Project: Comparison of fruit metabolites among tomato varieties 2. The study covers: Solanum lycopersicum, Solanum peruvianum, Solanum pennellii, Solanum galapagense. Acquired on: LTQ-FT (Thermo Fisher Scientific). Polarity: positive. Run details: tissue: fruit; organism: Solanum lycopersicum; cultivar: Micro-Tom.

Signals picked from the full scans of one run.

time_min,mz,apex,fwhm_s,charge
3.01,1361.777,8.7e3,25,-
3.01,266.958,5.9e3,31,-
3.04,1114.567,1.0e4,41,-
3.06,310.027,3.6e3,9,-
3.09,308.978,4.8e3,9,-
3.11,377.043,8.4e3,45,-
3.14,1125.696,7.5e3,27,-
3.14,821.910,5.8e3,16,-
3.17,579.272,6.0e3,19,-
3.17,312.004,3.8e3,17,-
3.17,818.877,3.4e3,11,-
3.19,1219.593,4.2e3,19,-
3.22,1119.748,6.1e3,26,-
3.24,810.941,2.1e4,9,-
3.27,415.451,8.8e3,39,-
3.30,610.263,1.2e4,20,-
3.30,812.928,6.0e3,42,-
3.35,810.471,4.2e3,28,-
3.35,609.321,4.2e3,22,-
3.38,265.954,5.0e4,30,-
3.38,235.183,1.9e4,6,-
3.38,1361.286,1.1e4,20,-
3.38,835.420,6.1e3,19,-
3.38,571.331,5.5e3,14,-
3.38,415.701,4.5e3,19,-
3.40,625.281,7.9e3,56,-
3.43,267.953,4.6e4,14,-
3.43,553.268,3.1e4,26,3
3.43,540.617,1.1e4,16,-
3.43,607.254,3.8e3,22,-
3.48,1139.671,8.1e3,20,-
3.50,265.954,5.1e4,12,-
3.50,380.033,1.5e4,9,-
3.50,811.389,1.3e4,26,-
3.50,818.395,5.1e3,17,-
3.53,267.948,5.2e3,28,-
3.53,553.588,3.0e3,9,-
3.58,378.036,5.8e4,53,-
3.58,376.039,5.5e4,17,-
3.58,810.882,3.4e4,20,1
